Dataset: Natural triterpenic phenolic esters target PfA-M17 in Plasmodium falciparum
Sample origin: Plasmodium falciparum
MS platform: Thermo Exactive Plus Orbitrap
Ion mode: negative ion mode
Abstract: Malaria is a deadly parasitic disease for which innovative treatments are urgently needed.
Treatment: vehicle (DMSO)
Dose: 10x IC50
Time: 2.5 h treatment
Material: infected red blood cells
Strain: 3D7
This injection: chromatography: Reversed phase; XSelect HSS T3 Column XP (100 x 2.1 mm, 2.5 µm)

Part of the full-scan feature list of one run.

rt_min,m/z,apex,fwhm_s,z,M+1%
7.92,252.172,5.3e5,37,-,-
7.93,171.999,6.1e5,5,-,-
7.95,217.047,3.7e5,43,-,-
7.95,322.169,3.7e5,33,1,19
7.96,116.972,2.5e6,5,-,-
7.96,194.945,7.3e5,24,-,-
7.97,287.051,4.6e5,5,-,-
8.00,178.972,2.7e6,18,-,-
8.00,154.927,2.7e6,27,-,-
8.00,156.924,9.2e5,28,-,-
8.00,162.995,5.7e5,36,-,-
8.00,201.016,3.8e5,27,-,-
8.00,266.151,3.7e5,56,-,-
8.01,89.024,3.2e6,2,-,-
8.01,116.972,2.7e6,3,1,2
8.01,217.002,2.5e6,47,-,-
8.01,195.042,1.9e6,63,-,-
8.01,160.998,1.7e6,25,-,-
8.01,321.230,1.1e6,36,-,-
8.01,116.928,8.1e5,71,-,-
8.01,174.956,6.8e5,76,-,-
8.01,267.064,6.3e5,13,1,10
8.01,147.029,5.7e5,5,-,-
8.01,198.974,4.2e5,34,-,-
8.04,159.102,4.1e5,79,-,-
8.06,116.972,2.4e6,3,-,-
8.06,211.000,4.7e5,7,-,-
8.07,334.032,1.3e6,6,1,11
8.09,110.985,1.5e6,2,-,-
8.11,249.054,5.7e5,5,1,7
8.12,110.985,2.2e6,2,-,-
8.13,192.987,6.2e5,7,-,-
8.14,229.011,4.1e6,9,1,5
8.14,168.943,7.3e5,6,-,-
8.14,154.991,4.3e5,7,-,-
8.15,89.024,2.5e6,4,-,-
8.19,247.092,2.4e6,6,1,10
8.20,197.039,6.3e5,63,-,-
8.20,265.049,4.4e5,5,1,9
8.22,116.972,2.6e6,25,-,-
